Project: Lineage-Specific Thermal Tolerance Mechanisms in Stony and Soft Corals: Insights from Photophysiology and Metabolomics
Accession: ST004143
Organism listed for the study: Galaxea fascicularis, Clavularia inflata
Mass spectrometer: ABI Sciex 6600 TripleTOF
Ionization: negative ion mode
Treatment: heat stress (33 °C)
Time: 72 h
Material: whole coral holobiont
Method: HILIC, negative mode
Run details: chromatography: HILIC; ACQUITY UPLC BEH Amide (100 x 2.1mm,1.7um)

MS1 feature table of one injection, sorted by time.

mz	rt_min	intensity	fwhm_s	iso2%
605.260	1.81	2.4e3	4	-
882.648	1.82	1.1e4	9	-
881.639	1.82	1.0e4	5	-
880.628	1.82	8.7e3	7	-
273.069	1.82	8.5e3	5	-
1004.559	1.82	4.4e3	34	-
806.606	1.82	4.3e3	3	-
867.552	1.82	3.6e3	6	-
851.475	1.82	2.7e3	5	-
886.622	1.83	1.9e4	8	-
780.589	1.83	1.7e4	11	-
224.032	1.83	1.3e4	11	-
226.029	1.83	5.9e3	11	-
681.345	1.83	5.2e3	13	-
84.009	1.83	4.3e3	19	-
188.055	1.83	4.2e3	9	-
170.996	1.84	2.1e4	22	-
896.627	1.84	1.7e4	11	75
725.526	1.84	1.4e4	16	-
331.190	1.84	3.9e3	5	-
239.127	1.84	3.1e3	22	-
589.276	1.84	2.5e3	4	-
228.078	1.84	2.1e3	8	-
367.210	1.85	2.9e4	9	-
850.591	1.85	2.9e4	9	-
323.184	1.85	1.3e4	6	-
768.593	1.85	1.2e4	5	-
849.463	1.85	1.2e4	7	-
938.565	1.85	1.1e4	26	-
1043.581	1.85	9.3e3	9	-
815.599	1.85	8.0e3	3	-
292.066	1.85	7.6e3	10	-
878.605	1.85	6.9e3	3	-
1042.568	1.85	6.2e3	9	-
822.581	1.85	5.9e3	4	-
168.014	1.85	4.9e3	11	-
546.297	1.85	4.0e3	3	-
325.196	1.85	3.2e3	17	-
906.590	1.85	3.0e3	3	-
893.610	1.85	2.9e3	4	-
237.112	1.85	2.7e3	7	-
259.059	1.85	2.3e3	11	-
955.538	1.86	2.8e4	32	-
817.572	1.86	2.3e4	7	-
791.550	1.86	1.6e4	9	-
778.568	1.86	1.1e4	29	-
523.306	1.86	9.1e3	10	-
839.594	1.86	7.3e3	6	-
522.270	1.86	5.8e3	4	-
707.498	1.86	5.4e3	8	-
904.584	1.86	4.0e3	7	-
940.595	1.86	3.7e3	9	-
884.623	1.86	3.5e3	4	-
462.114	1.86	3.2e3	5	-
96.960	1.86	3.0e3	18	-
264.072	1.86	2.9e3	24	-
75.008	1.86	2.3e3	9	-
337.164	1.86	2.2e3	11	-
129.055	1.86	1.8e3	27	-
864.572	1.87	2.8e4	8	58
1015.558	1.87	1.5e4	30	-
910.560	1.87	1.1e4	15	-
315.195	1.87	9.5e3	3	-
766.563	1.87	9.2e3	5	-
894.598	1.87	8.2e3	4	-
273.063	1.87	8.0e3	3	-
908.568	1.87	7.6e3	5	-
321.169	1.87	4.9e3	16	-
709.511	1.87	3.5e3	11	-
271.205	1.87	3.5e3	7	-
337.070	1.87	3.3e3	9	-
849.574	1.87	3.1e3	5	-
588.264	1.87	2.9e3	19	-
397.184	1.87	2.8e3	12	-
682.486	1.87	2.5e3	7	-
823.567	1.87	2.4e3	7	-
395.167	1.87	2.4e3	9	-
144.040	1.87	2.2e3	21	-
811.564	1.88	1.6e4	8	-
256.085	1.88	9.1e3	11	-
841.593	1.88	8.9e3	3	-
863.566	1.88	2.6e3	6	-
287.074	1.88	2.3e3	11	-
383.205	1.88	2.1e3	9	-
182.048	1.89	3.3e4	12	-
870.584	1.89	2.8e4	8	-
868.588	1.89	2.8e4	6	-
802.548	1.89	2.6e4	7	53
465.315	1.89	2.1e4	49	-
317.210	1.89	1.5e4	7	-
273.220	1.89	7.4e3	3	-
532.291	1.89	3.2e3	5	-
300.074	1.89	2.3e3	6	-
138.022	1.90	2.3e4	9	-
365.195	1.90	1.9e4	9	-
366.195	1.90	1.7e4	12	-
681.481	1.90	6.3e3	9	-
1102.795	1.90	4.8e3	5	-
488.265	1.90	4.6e3	2	-
875.563	1.90	4.4e3	6	-
212.059	1.90	4.4e3	9	-
371.195	1.90	4.0e3	5	-
902.590	1.90	3.9e3	5	-
767.570	1.90	3.9e3	4	-
679.464	1.90	2.6e3	7	-
1016.560	1.92	1.3e4	26	-
842.580	1.92	1.2e4	8	-
861.586	1.92	1.1e4	9	-
810.562	1.92	1.0e4	7	-
841.577	1.92	8.7e3	6	-
862.574	1.92	7.5e3	7	-
245.032	1.92	5.8e3	21	-
1037.556	1.92	4.3e3	10	-
809.569	1.92	3.9e3	5	-
836.556	1.92	3.7e3	6	-
835.566	1.92	3.6e3	6	-
914.579	1.92	3.3e3	14	-
784.561	1.92	3.3e3	5	-
223.133	1.92	3.3e3	7	-
806.565	1.92	3.1e3	5	-
392.106	1.92	3.1e3	6	-
248.016	1.92	3.1e3	26	-
710.516	1.92	3.0e3	11	-
711.191	1.92	2.8e3	10	-
444.258	1.92	1.9e3	5	-
772.552	1.93	2.3e4	7	39
860.603	1.93	1.3e4	7	-
152.037	1.93	1.3e4	10	-
838.561	1.93	1.0e4	5	-
483.268	1.93	9.1e3	14	-
797.550	1.93	6.8e3	7	-
834.574	1.93	5.7e3	5	-
677.363	1.93	5.4e3	18	-
308.194	1.93	3.3e3	5	-
490.289	1.93	2.8e3	5	-
807.566	1.93	2.8e3	7	-
1033.545	1.93	2.4e3	6	-
279.122	1.93	2.1e3	5	-
1060.555	1.93	1.9e3	9	-
816.553	1.94	2.0e4	7	-
185.045	1.94	6.3e3	40	-
334.208	1.95	2.3e4	9	-
267.123	1.95	6.1e3	5	-
167.073	1.95	4.8e3	4	-
1005.557	1.95	2.7e3	9	-
664.366	1.95	2.7e3	5	-
975.551	1.95	2.3e3	9	-
379.246	1.96	7.9e3	12	-
796.549	1.96	4.6e3	11	-
147.044	1.96	2.5e3	17	-
462.296	1.97	2.1e4	45	-
996.542	1.97	1.8e4	37	-
929.522	1.97	1.6e4	29	-
619.369	1.97	1.6e4	10	-
798.559	1.97	1.5e4	9	-
970.530	1.97	1.3e4	4	-
129.018	1.97	1.1e4	43	-
868.596	1.97	8.8e3	3	-
833.589	1.97	8.6e3	8	-
1045.560	1.97	8.3e3	11	-
907.538	1.97	8.0e3	18	-
323.018	1.97	8.0e3	13	-
846.601	1.97	7.1e3	8	-
242.175	1.97	5.7e3	5	-
617.354	1.97	4.3e3	11	-
977.545	1.97	4.1e3	26	-
943.530	1.97	4.1e3	13	-
1023.565	1.97	3.9e3	7	-
656.335	1.97	3.8e3	17	-
740.506	1.97	3.8e3	9	-
325.085	1.97	3.2e3	12	-
1013.546	1.97	2.9e3	7	-
474.158	1.97	2.8e3	9	-
383.108	1.97	2.7e3	12	-
213.007	1.97	2.6e3	20	-
887.567	1.97	2.5e3	13	-
339.182	1.97	2.4e3	14	-
1040.560	1.97	2.4e3	4	-
183.004	1.97	2.2e3	12	-
484.272	1.97	2.0e3	9	-
563.259	1.97	1.9e3	5	-
208.047	1.97	1.9e3	10	-
509.454	1.97	1.7e3	5	-
814.558	1.98	2.8e4	8	-
816.568	1.98	2.1e4	4	-
818.578	1.98	1.8e4	9	-
968.519	1.98	1.6e4	40	-
989.542	1.98	1.0e4	26	-
972.548	1.98	7.9e3	12	-
806.577	1.98	6.2e3	6	-
965.526	1.98	5.2e3	9	-
774.528	1.98	5.1e3	9	-
155.070	1.98	4.5e3	5	-
905.525	1.98	4.4e3	19	-
528.265	1.98	4.3e3	4	-
624.356	1.98	3.0e3	16	-
267.070	1.98	2.8e3	12	-
549.279	1.98	2.8e3	9	-
739.499	1.98	2.2e3	5	-
889.589	1.98	2.2e3	9	-
953.530	1.98	2.2e3	4	-
373.070	1.98	1.9e3	3	-
741.430	1.98	1.8e3	4	-
94.981	1.99	9.0e3	28	-
772.510	1.99	8.0e3	5	-
803.586	2.00	1.1e4	4	-
606.360	2.00	2.1e3	9	-
969.535	2.01	2.3e4	15	-
607.180	2.01	2.0e4	14	32
527.253	2.01	2.0e4	10	-
804.595	2.01	1.8e4	6	-
909.553	2.01	1.6e4	32	-
739.427	2.01	1.3e4	9	-
76.970	2.01	1.2e4	38	-
87.008	2.01	1.2e4	24	-
623.355	2.01	9.5e3	16	-
805.580	2.01	9.3e3	4	-
819.583	2.01	9.2e3	5	-
820.572	2.01	6.4e3	6	-
793.537	2.01	5.6e3	5	-
1106.561	2.01	5.5e3	8	-
945.533	2.01	5.0e3	10	-
974.555	2.01	4.6e3	9	-
226.012	2.01	4.6e3	15	-
908.540	2.01	4.1e3	6	-
155.045	2.01	3.9e3	20	-
252.053	2.01	3.8e3	16	-
267.144	2.01	3.5e3	9	-
979.544	2.01	3.5e3	15	-
795.554	2.01	3.3e3	5	-
258.026	2.01	3.0e3	12	-
586.248	2.01	2.8e3	5	-
695.195	2.01	2.7e3	8	-
889.579	2.01	2.6e3	7	-
1080.553	2.01	2.3e3	9	-
253.033	2.01	2.3e3	7	-
643.158	2.01	2.3e3	7	-
751.220	2.01	2.2e3	3	-
483.114	2.01	1.8e3	14	-
263.022	2.01	1.7e3	5	-
279.065	2.03	1.8e4	27	-
255.044	2.03	1.8e4	20	-
591.338	2.03	1.6e4	11	-
237.033	2.03	1.3e4	20	-
1104.552	2.03	1.0e4	6	-
670.199	2.03	1.0e4	15	-
1130.566	2.03	7.6e3	6	-
190.035	2.03	5.4e3	20	-
1000.563	2.03	4.6e3	11	-
692.196	2.03	3.6e3	12	-
978.547	2.03	3.5e3	27	-
793.385	2.03	3.0e3	5	-
358.167	2.03	2.8e3	17	-
703.169	2.03	2.8e3	10	-
368.278	2.03	2.7e3	9	-
287.071	2.03	2.5e3	17	-
648.455	2.03	2.4e3	13	-
259.018	2.03	2.2e3	4	-
119.017	2.03	2.1e3	16	-
1128.552	2.03	2.1e3	5	-
561.241	2.03	2.0e3	9	-
648.372	2.03	1.9e3	12	-
649.301	2.03	1.8e3	3	-
199.035	2.04	3.5e3	21	-
492.306	2.05	1.9e4	9	-
790.556	2.05	1.6e4	6	-
316.048	2.05	4.4e3	8	-
236.004	2.05	3.6e3	9	-
527.206	2.05	3.4e3	15	-
781.197	2.05	3.2e3	7	-
158.994	2.05	2.4e3	7	-
191.019	2.06	1.3e4	20	-
79.957	2.06	1.2e4	10	-
235.003	2.06	9.9e3	8	-
428.057	2.06	8.0e3	9	-
254.014	2.06	7.6e3	11	-
175.024	2.06	7.3e3	14	-
744.479	2.06	6.8e3	7	-
840.213	2.06	6.3e3	9	-
490.292	2.06	5.9e3	7	-
228.993	2.06	3.3e3	13	-
966.525	2.06	2.9e3	6	-
339.118	2.06	2.8e3	11	-
239.065	2.06	2.7e3	6	-
364.035	2.06	2.6e3	7	-
438.159	2.06	2.6e3	7	-
508.232	2.06	2.4e3	5	-
128.035	2.06	2.3e3	20	-
159.987	2.06	2.2e3	6	-
289.027	2.06	1.9e3	7	-
142.998	2.06	1.8e3	10	-
147.030	2.06	1.8e3	9	-
228.008	2.06	1.7e3	3	-
162.022	2.07	1.2e4	12	-
971.542	2.07	1.1e4	13	-
970.561	2.07	6.9e3	9	-
518.033	2.07	6.3e3	6	-
861.600	2.07	5.3e3	9	-
207.983	2.07	3.8e3	7	-
302.033	2.07	2.9e3	7	-
140.010	2.07	2.8e3	6	-
348.029	2.07	2.5e3	4	-
208.985	2.07	2.2e3	11	-
622.374	2.08	1.5e4	20	-
637.325	2.08	1.2e4	9	-
232.028	2.08	1.2e4	9	-
233.023	2.08	1.1e4	23	-
226.995	2.08	1.1e4	12	-
685.489	2.08	7.9e3	6	-
609.294	2.08	6.5e3	8	-
260.023	2.08	5.5e3	9	-
780.195	2.08	4.9e3	7	-
596.331	2.08	4.5e3	15	-
733.369	2.08	4.0e3	9	-
363.033	2.08	3.8e3	6	-
691.048	2.08	3.7e3	5	-
830.514	2.08	3.3e3	5	-
947.547	2.08	2.8e3	5	-
1005.574	2.08	2.7e3	13	-
236.994	2.08	2.4e3	7	-
385.012	2.08	2.4e3	5	-
321.021	2.08	2.4e3	9	-
192.027	2.08	2.0e3	12	-
335.038	2.08	2.0e3	4	-
332.044	2.08	2.0e3	7	-
212.001	2.08	1.9e3	7	-
654.272	2.08	1.8e3	5	-
590.279	2.08	1.8e3	7	-
601.264	2.09	5.6e3	20	-
841.218	2.09	4.3e3	7	-
635.310	2.09	3.3e3	7	-
947.531	2.09	2.4e3	12	-
350.058	2.09	2.1e3	8	-
598.331	2.09	1.9e3	8	-
577.305	2.10	1.4e4	6	-
226.033	2.10	3.5e3	12	-
945.526	2.10	3.2e3	7	-
173.117	2.11	2.5e3	13	-
585.289	2.11	2.4e3	6	-
832.571	2.12	1.8e4	11	-
895.526	2.12	1.1e4	8	-
862.607	2.12	5.7e3	6	-
559.296	2.12	5.0e3	5	-
965.556	2.12	4.8e3	6	-
1148.586	2.12	2.5e3	5	-
317.051	2.12	2.1e3	12	-
728.297	2.14	3.2e4	8	19
148.007	2.14	2.5e4	29	-
923.555	2.14	1.5e4	10	39
1009.587	2.14	4.1e3	4	-
897.535	2.14	2.9e3	10	-
627.281	2.15	1.9e4	9	-
271.177	2.15	6.3e3	5	-
791.565	2.16	1.8e4	5	37
789.547	2.16	8.6e3	5	-
682.291	2.16	2.1e3	5	-
377.232	2.17	2.1e4	14	-
763.537	2.17	1.8e4	5	-
983.569	2.17	1.2e4	5	-
834.576	2.17	7.4e3	9	-
984.570	2.17	6.6e3	6	-
913.558	2.17	5.3e3	4	-
549.275	2.17	4.4e3	5	-
1047.571	2.17	3.6e3	6	-
635.364	2.17	2.8e3	10	-
478.288	2.17	2.8e3	14	-
640.261	2.17	2.0e3	10	-
1001.564	2.17	1.9e3	6	-
165.055	2.18	1.5e4	10	-
606.272	2.18	3.8e3	17	-
166.052	2.18	3.6e3	18	-
942.580	2.18	2.5e3	7	-
171.102	2.19	1.4e4	19	-
717.270	2.19	4.2e3	8	-
761.521	2.19	3.8e3	4	-
1024.589	2.19	2.5e3	4	-
654.285	2.19	2.3e3	4	-
239.060	2.19	2.2e3	9	-
807.488	2.19	2.1e3	8	-
510.290	2.19	2.0e3	6	-
321.169	2.19	2.0e3	5	-
1058.562	2.19	1.9e3	4	-
577.243	2.20	2.8e4	6	20
939.564	2.20	2.2e4	5	-
706.283	2.20	9.4e3	5	-
699.357	2.20	6.7e3	5	-
709.284	2.20	5.3e3	6	-
863.551	2.20	4.7e3	4	-
604.259	2.20	3.9e3	8	-
147.045	2.20	3.8e3	8	-
835.582	2.20	2.9e3	8	-
1004.565	2.20	2.9e3	8	-
964.566	2.20	2.6e3	3	-
1040.553	2.20	2.1e3	3	-
495.439	2.20	2.0e3	3	-
955.540	2.21	2.7e4	6	-
934.573	2.21	1.1e4	5	-
1042.569	2.21	4.6e3	5	-
544.281	2.21	4.4e3	8	-
916.587	2.21	3.6e3	3	-
